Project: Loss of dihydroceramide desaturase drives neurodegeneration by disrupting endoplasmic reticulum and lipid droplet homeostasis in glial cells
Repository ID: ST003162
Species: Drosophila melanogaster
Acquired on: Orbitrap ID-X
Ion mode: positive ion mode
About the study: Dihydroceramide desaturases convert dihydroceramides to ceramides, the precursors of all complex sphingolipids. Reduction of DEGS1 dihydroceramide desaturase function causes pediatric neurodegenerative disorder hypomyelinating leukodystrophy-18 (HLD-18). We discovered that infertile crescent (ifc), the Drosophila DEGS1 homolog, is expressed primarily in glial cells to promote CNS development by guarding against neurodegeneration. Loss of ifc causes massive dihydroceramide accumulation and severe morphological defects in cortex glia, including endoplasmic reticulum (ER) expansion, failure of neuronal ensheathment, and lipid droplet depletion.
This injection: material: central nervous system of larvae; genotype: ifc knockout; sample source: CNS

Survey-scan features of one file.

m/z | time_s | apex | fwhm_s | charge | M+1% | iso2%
327.895 | 1098 | 5.9e4 | 34 | - | - | -
771.417 | 1098 | 5.3e4 | 6 | - | - | -
672.410 | 1098 | 4.3e4 | 12 | - | - | -
607.391 | 1099 | 1.5e5 | 6 | 1 | 43 | -
1345.936 | 1099 | 9.2e4 | 4 | - | - | -
615.456 | 1099 | 4.9e4 | 9 | - | - | -
723.531 | 1099 | 1.2e5 | 7 | 1 | 42 | -
688.445 | 1099 | 6.5e4 | 7 | - | - | -
701.410 | 1100 | 3.1e5 | 7 | 1 | 57 | -
1347.880 | 1100 | 2.6e5 | 5 | 1 | 81 | 41
792.605 | 1100 | 2.0e5 | 6 | 1 | 51 | -
700.473 | 1100 | 5.0e4 | 4 | - | - | -
515.367 | 1100 | 4.8e4 | 11 | - | - | -
753.423 | 1100 | 4.7e4 | 5 | - | - | -
1369.936 | 1100 | 1.7e5 | 4 | - | - | -
718.574 | 1100 | 1.2e5 | 6 | 1 | 51 | -
751.594 | 1100 | 1.1e5 | 8 | - | - | -
739.552 | 1100 | 1.0e5 | 6 | 1 | 34 | -
1383.951 | 1100 | 9.0e4 | 6 | 1 | 115 | 45
1278.945 | 1100 | 5.6e4 | 5 | - | - | -
805.600 | 1100 | 4.7e4 | 8 | - | - | -
485.290 | 1100 | 4.7e4 | 4 | - | - | -
722.527 | 1100 | 2.4e5 | 7 | - | - | -
615.496 | 1100 | 1.1e5 | 8 | - | - | -
781.597 | 1100 | 7.1e4 | 6 | - | - | -
747.407 | 1100 | 6.1e4 | 7 | - | - | -
559.392 | 1100 | 4.9e4 | 5 | - | - | -
887.654 | 1101 | 1.4e5 | 10 | 1 | 76 | 30
801.569 | 1101 | 1.1e5 | 8 | - | - | -
883.381 | 1101 | 5.4e4 | 5 | - | - | -
695.500 | 1101 | 4.9e4 | 7 | - | - | -
743.395 | 1101 | 4.4e4 | 4 | - | - | -
794.612 | 1101 | 4.4e4 | 4 | - | - | -
687.442 | 1101 | 3.4e5 | 7 | - | - | -
807.616 | 1101 | 2.1e5 | 11 | 1 | 51 | -
683.489 | 1101 | 1.9e5 | 6 | - | - | -
610.541 | 1101 | 1.8e5 | 6 | 1 | 40 | -
720.511 | 1101 | 1.4e5 | 6 | - | - | -
770.413 | 1101 | 9.9e4 | 6 | - | - | -
777.569 | 1101 | 8.2e4 | 8 | - | - | -
723.513 | 1101 | 2.1e5 | 8 | 1 | 21 | -
712.524 | 1101 | 9.5e4 | 4 | - | - | -
794.585 | 1101 | 7.0e4 | 3 | - | - | -
1277.941 | 1101 | 6.3e4 | 5 | - | - | -
616.499 | 1101 | 5.5e4 | 9 | - | - | -
1078.262 | 1101 | 5.4e4 | 3 | - | - | -
694.496 | 1102 | 1.0e5 | 7 | - | - | -
794.566 | 1102 | 6.8e4 | 6 | 1 | 47 | -
773.588 | 1102 | 1.6e5 | 5 | - | - | -
1113.333 | 1103 | 1.5e5 | 6 | 1 | 100 | 107
780.569 | 1103 | 1.3e5 | 9 | - | - | -
773.538 | 1104 | 1.7e5 | 12 | - | - | -
638.215 | 1104 | 1.4e5 | 5 | 1 | 61 | 33
858.598 | 1104 | 4.4e4 | 4 | - | - | -
800.554 | 1104 | 1.6e5 | 6 | - | - | -
843.694 | 1104 | 4.9e4 | 6 | - | - | -
778.571 | 1105 | 3.2e5 | 6 | 1 | 44 | -
885.531 | 1105 | 6.5e4 | 6 | - | - | -
801.557 | 1106 | 6.5e4 | 5 | - | - | -
566.551 | 1106 | 5.6e4 | 5 | 1 | 30 | -
719.606 | 1108 | 2.2e5 | 6 | 1 | 43 | 13
941.284 | 1108 | 8.1e4 | 5 | 1 | 50 | -
741.588 | 1108 | 4.8e4 | 4 | 1 | 41 | -
965.296 | 1109 | 1.7e5 | 5 | - | - | -
967.295 | 1109 | 1.0e5 | 5 | 1 | 67 | 39
938.285 | 1109 | 1.9e5 | 5 | 1 | 83 | 69
979.312 | 1109 | 6.8e4 | 5 | 1 | 85 | 72
751.407 | 1109 | 4.5e4 | 6 | 1 | 59 | -
966.297 | 1110 | 1.6e5 | 5 | - | - | -
774.637 | 1111 | 8.7e4 | 9 | - | - | -
775.640 | 1112 | 4.9e4 | 10 | 1 | 33 | -
636.556 | 1112 | 1.3e5 | 5 | 1 | 41 | -
641.512 | 1113 | 4.7e4 | 7 | - | - | -
706.574 | 1122 | 9.4e4 | 7 | 1 | 44 | -
587.549 | 1127 | 2.4e5 | 8 | 1 | 45 | 14
543.342 | 1127 | 5.6e4 | 15 | - | - | -
638.656 | 1128 | 3.1e5 | 9 | 1 | 44 | -
623.620 | 1128 | 3.0e5 | 8 | 1 | 45 | 13
534.501 | 1128 | 5.3e4 | 113 | - | - | -
655.671 | 1128 | 1.8e5 | 5 | 1 | 49 | 12
609.604 | 1128 | 1.7e5 | 7 | 1 | 33 | -
669.687 | 1128 | 1.0e5 | 5 | 1 | 49 | -
613.624 | 1128 | 1.0e5 | 4 | 1 | 43 | -
612.604 | 1129 | 2.0e5 | 5 | 1 | 46 | 11
626.619 | 1129 | 1.6e5 | 5 | 1 | 41 | 11
567.573 | 1129 | 1.3e5 | 8 | - | - | -
968.483 | 1129 | 5.2e4 | 5 | 1 | 35 | -
819.695 | 1129 | 3.5e5 | 6 | 1 | 51 | 14
1464.171 | 1129 | 2.4e5 | 5 | 1 | 84 | 41
816.542 | 1129 | 1.5e5 | 6 | 1 | 50 | -
770.545 | 1129 | 1.2e5 | 7 | 1 | 47 | 17
833.533 | 1129 | 7.6e4 | 7 | 1 | 57 | -
974.499 | 1129 | 6.7e4 | 9 | - | - | -
906.511 | 1129 | 4.9e4 | 8 | 1 | 57 | -
550.556 | 1129 | 4.6e4 | 5 | - | - | -
923.501 | 1129 | 4.6e4 | 9 | 1 | 52 | -
833.710 | 1130 | 3.2e5 | 7 | 1 | 56 | 20
861.531 | 1130 | 2.5e5 | 9 | - | - | -
1486.153 | 1130 | 1.3e5 | 5 | 1 | 91 | 46
838.524 | 1130 | 1.2e5 | 8 | 1 | 47 | 16
844.541 | 1130 | 1.0e5 | 7 | 1 | 56 | -
792.528 | 1130 | 8.7e4 | 8 | 1 | 50 | -
908.553 | 1130 | 8.5e4 | 8 | 1 | 55 | 17
930.535 | 1130 | 7.6e4 | 8 | 1 | 55 | -
591.571 | 1130 | 3.0e5 | 6 | 1 | 40 | 9
839.549 | 1130 | 9.7e4 | 8 | - | - | -
855.514 | 1130 | 8.3e4 | 8 | 1 | 52 | -
952.517 | 1130 | 7.4e4 | 8 | - | - | -
834.512 | 1130 | 6.8e4 | 8 | 1 | 51 | 30
777.648 | 1130 | 4.9e4 | 6 | - | - | -
946.507 | 1130 | 6.0e4 | 11 | - | - | -
862.535 | 1131 | 1.1e5 | 9 | - | - | -
877.505 | 1131 | 4.3e4 | 9 | - | - | -
848.271 | 1131 | 2.4e5 | 5 | 1 | 72 | 62
816.647 | 1131 | 7.9e4 | 8 | 1 | 62 | -
876.303 | 1131 | 7.3e4 | 4 | 1 | 78 | 65
693.564 | 1131 | 6.2e4 | 5 | 1 | 41 | -
758.605 | 1131 | 5.1e4 | 5 | 1 | 49 | -
840.553 | 1132 | 4.7e4 | 7 | - | - | -
716.640 | 1132 | 4.3e4 | 5 | 1 | 50 | -
875.282 | 1132 | 8.2e4 | 6 | 1 | 62 | 54
473.265 | 1133 | 4.3e4 | 16 | - | - | -
740.640 | 1134 | 9.8e4 | 6 | 1 | 45 | 15
712.609 | 1135 | 6.6e4 | 7 | 1 | 50 | -
718.538 | 1135 | 7.2e4 | 2 | 1 | 41 | -
531.408 | 1135 | 6.4e4 | 2 | - | - | -
744.554 | 1135 | 6.0e4 | 2 | - | - | -
756.591 | 1137 | 4.9e4 | 5 | 1 | 60 | -
738.624 | 1143 | 8.0e4 | 9 | 1 | 48 | -
1187.351 | 1144 | 2.6e5 | 5 | 1 | 105 | -
802.569 | 1145 | 1.7e5 | 5 | 1 | 40 | 12
766.655 | 1145 | 8.3e4 | 9 | - | - | -
903.542 | 1145 | 6.0e4 | 5 | - | - | -
693.564 | 1145 | 6.0e4 | 6 | 1 | 62 | -
887.547 | 1145 | 5.3e4 | 5 | 1 | 53 | -
780.587 | 1145 | 3.2e5 | 6 | 1 | 50 | -
796.582 | 1145 | 3.1e5 | 6 | 1 | 45 | 12
818.564 | 1145 | 1.3e5 | 5 | 1 | 46 | 12
688.608 | 1146 | 8.2e4 | 7 | 1 | 45 | -
716.640 | 1146 | 7.5e4 | 6 | 1 | 54 | -
617.512 | 1153 | 1.0e5 | 6 | - | - | -
612.556 | 1153 | 7.8e4 | 6 | 1 | 44 | -
731.518 | 1153 | 5.3e4 | 6 | 1 | 48 | -
618.514 | 1154 | 4.6e4 | 6 | 1 | 32 | -
1012.304 | 1155 | 1.5e5 | 5 | 1 | 88 | 81
1039.314 | 1155 | 1.4e5 | 5 | 1 | 95 | 78
1053.330 | 1155 | 6.7e4 | 5 | 1 | 98 | 77
513.843 | 1159 | 7.3e4 | 2 | - | - | -
379.014 | 1159 | 4.6e4 | 3 | - | - | -
643.527 | 1161 | 1.0e5 | 5 | - | - | -
638.572 | 1161 | 1.3e5 | 6 | 1 | 48 | -
711.214 | 1161 | 1.4e5 | 5 | 1 | 62 | -
754.281 | 1162 | 9.7e4 | 5 | 1 | 65 | 40
686.166 | 1162 | 9.2e4 | 6 | - | - | -
740.265 | 1162 | 3.2e5 | 5 | 1 | 65 | 42
685.237 | 1162 | 1.3e5 | 5 | 1 | 67 | -
686.173 | 1163 | 8.2e4 | 5 | - | - | -
691.196 | 1163 | 6.8e4 | 5 | - | - | -
669.179 | 1163 | 6.8e4 | 5 | - | - | -
685.231 | 1164 | 1.7e5 | 5 | - | - | -
713.213 | 1164 | 4.3e4 | 5 | - | - | -
379.014 | 1164 | 5.6e4 | 5 | - | - | -
253.239 | 1164 | 7.1e4 | 23 | - | - | -
548.504 | 1166 | 6.1e4 | 6 | 1 | 39 | -
217.105 | 1169 | 4.9e4 | 84 | - | - | -
624.236 | 1170 | 1.3e5 | 5 | 1 | 49 | 29
225.207 | 1171 | 8.7e4 | 75 | - | - | -
379.014 | 1173 | 6.2e4 | 2 | - | - | -
963.317 | 1176 | 4.8e4 | 5 | 1 | 89 | -
949.301 | 1177 | 1.5e5 | 5 | 1 | 90 | 76
922.290 | 1177 | 1.7e5 | 5 | 1 | 87 | 70
1261.370 | 1179 | 1.8e5 | 5 | 1 | 117 | -
758.606 | 1179 | 6.6e4 | 6 | 1 | 55 | -
288.922 | 1184 | 6.3e4 | 220 | - | - | -
1059.646 | 1185 | 4.8e4 | 5 | 1 | 76 | 31
804.585 | 1185 | 1.5e5 | 6 | 1 | 45 | 13
889.562 | 1185 | 6.0e4 | 5 | 1 | 47 | -
782.603 | 1186 | 3.2e5 | 6 | 1 | 46 | 11
681.706 | 1187 | 2.9e5 | 7 | 1 | 28 | -
640.662 | 1187 | 4.3e4 | 6 | - | - | -
615.580 | 1187 | 9.6e4 | 7 | 1 | 45 | 10
651.651 | 1187 | 7.7e4 | 7 | 1 | 46 | 12
740.640 | 1187 | 5.7e4 | 7 | 1 | 41 | -
768.671 | 1188 | 5.1e4 | 6 | 1 | 51 | -
596.598 | 1189 | 1.5e5 | 6 | 1 | 40 | -
1086.322 | 1194 | 1.1e5 | 5 | 1 | 106 | 93
1127.348 | 1194 | 6.0e4 | 4 | 1 | 98 | 92
1113.333 | 1195 | 1.2e5 | 5 | 1 | 90 | -
794.687 | 1196 | 4.7e4 | 8 | - | - | -
766.655 | 1197 | 5.3e4 | 8 | 1 | 53 | -
721.595 | 1197 | 6.2e4 | 7 | 1 | 48 | -
716.640 | 1198 | 9.1e4 | 6 | 1 | 48 | -
744.671 | 1199 | 6.5e4 | 6 | 1 | 48 | -
619.527 | 1203 | 1.2e5 | 5 | 1 | 46 | -
614.572 | 1203 | 7.5e4 | 5 | - | - | -
628.374 | 1203 | 5.4e4 | 7 | 1 | 37 | -
570.443 | 1210 | 7.0e4 | 6 | 1 | 43 | -
1321.373 | 1210 | 3.6e5 | 5 | 1 | 125 | -
1294.362 | 1210 | 3.3e5 | 5 | 1 | 127 | -
1335.389 | 1210 | 1.6e5 | 5 | 1 | 130 | -
1023.319 | 1216 | 1.4e5 | 5 | 1 | 95 | -
996.309 | 1216 | 1.4e5 | 5 | 1 | 99 | 75
1026.318 | 1216 | 6.7e4 | 5 | 1 | 56 | -
1037.335 | 1216 | 4.9e4 | 5 | 1 | 94 | 76
786.253 | 1217 | 2.7e5 | 5 | 1 | 69 | 48
1025.319 | 1217 | 1.0e5 | 5 | - | - | -
799.248 | 1217 | 9.8e4 | 5 | 1 | 71 | 53
828.300 | 1217 | 5.0e4 | 5 | 1 | 60 | 53
814.284 | 1217 | 8.8e4 | 5 | 1 | 73 | 50
698.255 | 1221 | 1.8e5 | 5 | 1 | 59 | 39
968.885 | 1227 | 4.8e4 | 6 | 1 | 63 | 28
1160.341 | 1227 | 8.3e4 | 5 | 1 | 103 | 95
940.853 | 1227 | 4.5e4 | 6 | 1 | 58 | 23
1187.352 | 1228 | 8.7e4 | 5 | 1 | 118 | 95
1202.368 | 1228 | 4.6e4 | 4 | 1 | 104 | 68
1412.407 | 1237 | 1.4e5 | 5 | - | - | -
1395.392 | 1238 | 2.7e5 | 5 | 1 | 122 | -
1409.407 | 1238 | 1.2e5 | 5 | 1 | 122 | -
1368.381 | 1238 | 2.5e5 | 5 | 1 | 120 | -
1411.407 | 1238 | 1.8e5 | 5 | - | - | -
1400.391 | 1238 | 1.1e5 | 5 | 1 | 51 | 23
1413.406 | 1238 | 9.4e4 | 5 | 1 | 54 | 33
1386.942 | 1240 | 1.2e5 | 6 | 1 | 82 | 51
744.592 | 1242 | 5.3e4 | 5 | 1 | 57 | 15
1413.962 | 1246 | 8.9e4 | 9 | - | - | -
1412.958 | 1247 | 9.9e4 | 9 | - | - | -
1073.326 | 1248 | 6.6e4 | 4 | 1 | 52 | 25
1414.966 | 1248 | 4.6e4 | 9 | - | - | -
1070.327 | 1248 | 1.0e5 | 5 | 1 | 106 | -
1097.338 | 1248 | 9.2e4 | 5 | 1 | 98 | 95
1111.354 | 1249 | 4.9e4 | 4 | 1 | 95 | 94
647.485 | 1249 | 5.5e4 | 3 | - | - | -
667.690 | 1249 | 5.1e4 | 13 | - | - | -
647.500 | 1250 | 8.3e4 | 5 | - | - | -
648.488 | 1250 | 7.1e4 | 5 | - | - | -
572.395 | 1250 | 6.3e4 | 8 | 1 | 38 | -
624.640 | 1250 | 8.7e4 | 27 | - | - | -
707.491 | 1251 | 1.1e5 | 8 | - | - | -
721.507 | 1251 | 8.6e4 | 11 | - | - | -
694.718 | 1251 | 6.5e4 | 8 | 1 | 50 | -
664.457 | 1251 | 1.4e5 | 9 | - | - | -
1355.831 | 1251 | 8.3e4 | 5 | 1 | 103 | 69
705.518 | 1251 | 8.0e4 | 8 | 1 | 35 | -
744.554 | 1251 | 4.9e4 | 2 | - | - | -
642.603 | 1251 | 2.4e5 | 4 | 1 | 43 | 10
750.407 | 1251 | 8.5e4 | 8 | 1 | 51 | 41
607.566 | 1251 | 7.8e4 | 4 | 1 | 42 | -
778.589 | 1251 | 6.6e4 | 5 | 1 | 51 | -
537.379 | 1251 | 5.9e4 | 4 | 2 | 59 | -
732.536 | 1251 | 5.5e4 | 5 | 1 | 57 | -
1438.974 | 1252 | 7.1e4 | 6 | 1 | 99 | 71
341.305 | 1252 | 5.3e4 | 4 | - | - | -
670.634 | 1252 | 4.5e4 | 5 | 1 | 57 | -
625.644 | 1252 | 4.3e4 | 12 | 1 | 36 | -
737.546 | 1252 | 7.6e4 | 9 | 1 | 25 | -
710.518 | 1252 | 6.8e4 | 7 | - | - | -
708.495 | 1252 | 4.3e4 | 8 | - | - | -
681.483 | 1252 | 8.7e4 | 9 | - | - | -
715.546 | 1253 | 4.6e4 | 5 | - | - | -
1262.372 | 1256 | 4.4e4 | 4 | - | - | -
1263.371 | 1257 | 4.7e4 | 5 | 1 | 62 | 36
1234.360 | 1257 | 4.8e4 | 5 | 1 | 105 | -
1383.864 | 1258 | 4.9e4 | 7 | - | - | -
1367.897 | 1258 | 3.3e5 | 6 | 1 | 74 | 35
1389.879 | 1258 | 1.6e5 | 6 | 1 | 76 | -
1345.916 | 1258 | 9.0e4 | 7 | 1 | 72 | 42
1392.977 | 1258 | 6.1e4 | 10 | - | - | -
1411.861 | 1258 | 8.0e4 | 7 | 1 | 83 | 39
1391.885 | 1259 | 5.7e4 | 5 | 1 | 30 | -
1442.400 | 1262 | 2.4e5 | 4 | 1 | 123 | -
814.670 | 1262 | 2.3e5 | 4 | 1 | 56 | 19
1469.410 | 1262 | 1.7e5 | 4 | 1 | 144 | -
860.251 | 1262 | 1.2e5 | 6 | - | - | -
1483.426 | 1262 | 1.1e5 | 4 | 1 | 125 | -
1391.972 | 1262 | 1.2e5 | 12 | - | - | -
772.273 | 1262 | 1.0e5 | 5 | 1 | 70 | 56
1395.919 | 1263 | 8.3e4 | 7 | 1 | 40 | -
859.251 | 1263 | 1.6e5 | 5 | - | - | -
861.250 | 1263 | 9.0e4 | 6 | 1 | 59 | 26
1372.934 | 1263 | 6.4e4 | 6 | 1 | 39 | -
1415.895 | 1264 | 1.0e5 | 7 | 1 | 83 | -
1417.989 | 1264 | 8.3e4 | 11 | 1 | 48 | -
1393.913 | 1265 | 2.2e5 | 7 | 1 | 82 | -
760.648 | 1265 | 7.9e4 | 6 | 1 | 52 | -
1437.877 | 1265 | 5.6e4 | 7 | 1 | 88 | 49
732.617 | 1265 | 7.2e4 | 5 | 1 | 53 | -
1371.931 | 1265 | 6.4e4 | 6 | - | - | -
1417.901 | 1265 | 4.6e4 | 7 | 1 | 29 | -
802.695 | 1265 | 4.5e4 | 5 | 1 | 51 | -
699.595 | 1269 | 3.1e5 | 6 | 1 | 44 | 10
800.716 | 1269 | 2.7e5 | 5 | 1 | 58 | 15
1442.913 | 1269 | 6.1e4 | 6 | 1 | 42 | -
744.653 | 1269 | 2.5e5 | 5 | 1 | 46 | 10
1416.982 | 1269 | 2.0e5 | 8 | - | - | -
712.645 | 1269 | 7.2e4 | 5 | - | - | -
684.613 | 1269 | 7.2e4 | 6 | 1 | 48 | -
721.577 | 1269 | 7.1e4 | 5 | 1 | 54 | -
757.648 | 1269 | 5.3e4 | 5 | 1 | 59 | -
743.633 | 1269 | 4.9e4 | 5 | 1 | 41 | -
1419.929 | 1270 | 1.3e5 | 7 | 1 | 83 | 41
1415.977 | 1270 | 3.4e5 | 7 | - | - | -
1441.910 | 1270 | 6.5e4 | 7 | - | - | -
1444.006 | 1270 | 5.0e4 | 10 | - | - | -
1440.989 | 1275 | 1.5e5 | 7 | 1 | 78 | 46
788.894 | 1275 | 5.6e4 | 8 | 1 | 78 | -
710.629 | 1276 | 7.6e4 | 7 | 1 | 48 | -
738.660 | 1276 | 6.3e4 | 6 | 1 | 57 | -
1171.357 | 1277 | 6.6e4 | 5 | 1 | 101 | 88
1144.346 | 1277 | 5.7e4 | 4 | 1 | 103 | 107
736.645 | 1288 | 7.6e4 | 14 | 1 | 51 | -
1390.973 | 1289 | 3.2e5 | 6 | 1 | 83 | 41
1395.928 | 1289 | 1.1e5 | 6 | 1 | 76 | 37
764.676 | 1289 | 5.9e4 | 16 | - | - | -
1417.911 | 1289 | 5.5e4 | 6 | 1 | 82 | 55
732.699 | 1291 | 1.6e5 | 29 | - | - | -
746.715 | 1291 | 1.4e5 | 29 | 1 | 53 | -
790.692 | 1291 | 4.5e4 | 15 | - | - | -
762.660 | 1293 | 6.3e4 | 12 | - | - | -
1418.999 | 1293 | 7.7e4 | 11 | - | - | -
1416.989 | 1295 | 1.8e5 | 6 | 1 | 96 | -
733.703 | 1295 | 7.9e4 | 29 | - | - | -
1421.944 | 1295 | 6.1e4 | 6 | 1 | 88 | 46
846.292 | 1297 | 5.9e4 | 5 | 1 | 77 | 55
933.270 | 1298 | 2.6e5 | 5 | 1 | 78 | 73
947.285 | 1298 | 8.0e4 | 6 | 1 | 79 | 77
1443.005 | 1299 | 6.4e4 | 7 | 1 | 79 | 51
814.692 | 1306 | 4.3e4 | 6 | 1 | 58 | -
815.665 | 1308 | 5.4e4 | 6 | - | - | -
217.105 | 1309 | 4.3e4 | 101 | - | - | -
882.733 | 1309 | 1.1e5 | 4 | 1 | 83 | 37
833.584 | 1309 | 5.6e4 | 5 | 1 | 67 | 25
896.750 | 1309 | 4.4e4 | 5 | - | - | -
868.720 | 1309 | 4.4e4 | 4 | 1 | 53 | -
839.666 | 1310 | 3.4e5 | 6 | 1 | 33 | -
853.681 | 1310 | 3.1e5 | 5 | 1 | 58 | 20
817.610 | 1310 | 3.1e5 | 5 | 1 | 60 | 19
795.628 | 1310 | 1.7e5 | 6 | 1 | 64 | 21
740.676 | 1310 | 1.1e5 | 5 | 1 | 56 | -
717.600 | 1310 | 5.0e4 | 5 | 1 | 35 | -
782.723 | 1310 | 4.5e4 | 4 | 1 | 47 | -
712.645 | 1310 | 1.6e5 | 6 | 1 | 52 | 13
766.692 | 1313 | 2.5e5 | 6 | 1 | 54 | 16
822.754 | 1313 | 4.6e4 | 6 | 1 | 59 | -
738.661 | 1313 | 3.2e5 | 6 | 1 | 54 | -
808.739 | 1313 | 6.7e4 | 6 | - | - | -
743.616 | 1314 | 7.9e4 | 6 | - | - | -
792.707 | 1316 | 2.5e5 | 7 | 1 | 57 | -
1419.004 | 1316 | 5.7e4 | 7 | 1 | 94 | 45
835.758 | 1316 | 4.6e4 | 6 | - | - | -
848.770 | 1317 | 4.7e4 | 7 | - | - | -
765.679 | 1317 | 1.8e5 | 6 | - | - | -
834.754 | 1317 | 7.8e4 | 6 | - | - | -
769.632 | 1318 | 9.0e4 | 7 | 1 | 51 | 14
764.676 | 1318 | 3.5e5 | 7 | - | - | -
766.691 | 1322 | 7.6e4 | 6 | - | - | -
882.733 | 1323 | 6.7e4 | 5 | - | - | -
874.786 | 1325 | 4.4e4 | 12 | - | - | -
860.770 | 1326 | 6.0e4 | 12 | - | - | -
920.311 | 1327 | 4.4e4 | 5 | 1 | 80 | 69
790.692 | 1327 | 3.1e5 | 12 | 1 | 57 | -
818.723 | 1327 | 2.1e5 | 12 | 1 | 59 | 18
795.647 | 1327 | 7.9e4 | 11 | 1 | 59 | -
1025.301 | 1329 | 5.1e4 | 5 | 1 | 34 | -
1007.288 | 1330 | 3.5e5 | 5 | 1 | 96 | 81
1021.304 | 1330 | 1.3e5 | 5 | 1 | 94 | 89
886.785 | 1330 | 4.4e4 | 6 | 1 | 72 | -
817.710 | 1330 | 1.0e5 | 8 | - | - | -
816.707 | 1331 | 1.9e5 | 8 | - | - | -
752.676 | 1331 | 4.4e4 | 6 | 1 | 53 | -
844.738 | 1332 | 1.3e5 | 8 | 1 | 54 | 18
842.723 | 1333 | 2.0e5 | 6 | 1 | 57 | -
870.754 | 1333 | 1.2e5 | 6 | 1 | 63 | 19
768.705 | 1346 | 1.3e5 | 6 | 1 | 56 | 19
740.676 | 1346 | 1.7e5 | 5 | 1 | 56 | 15
745.632 | 1346 | 4.9e4 | 5 | 1 | 56 | -
810.754 | 1346 | 4.6e4 | 5 | 1 | 55 | -
473.265 | 1348 | 4.5e4 | 91 | - | - | -
836.770 | 1348 | 1.8e5 | 5 | 1 | 56 | 20
850.786 | 1348 | 1.1e5 | 5 | 1 | 68 | 25
771.647 | 1348 | 1.9e5 | 5 | 1 | 53 | 14
876.801 | 1351 | 1.7e5 | 6 | 1 | 63 | 21
813.637 | 1351 | 5.0e4 | 6 | 1 | 63 | -
862.786 | 1351 | 2.6e5 | 6 | 1 | 68 | 23
797.663 | 1351 | 2.6e5 | 7 | 1 | 56 | 18
833.734 | 1351 | 4.6e4 | 6 | - | - | -
994.330 | 1351 | 4.5e4 | 5 | - | - | -
904.824 | 1353 | 4.9e4 | 5 | - | - | -
825.685 | 1353 | 4.7e4 | 7 | - | - | -
859.750 | 1354 | 5.0e4 | 7 | 1 | 42 | -
902.817 | 1354 | 1.9e5 | 6 | 1 | 67 | -
839.652 | 1354 | 5.6e4 | 6 | 1 | 50 | -
888.801 | 1355 | 2.7e5 | 7 | 1 | 59 | 22
823.678 | 1355 | 2.7e5 | 7 | 1 | 58 | -
1095.322 | 1356 | 2.3e5 | 5 | 1 | 107 | 94
914.817 | 1357 | 1.2e5 | 10 | - | - | -
849.694 | 1358 | 1.2e5 | 9 | - | - | -
872.770 | 1358 | 3.4e5 | 9 | - | - | -
874.778 | 1358 | 6.9e4 | 11 | - | - | -
928.832 | 1358 | 7.5e4 | 8 | 1 | 63 | 29
915.820 | 1360 | 6.9e4 | 8 | - | - | -
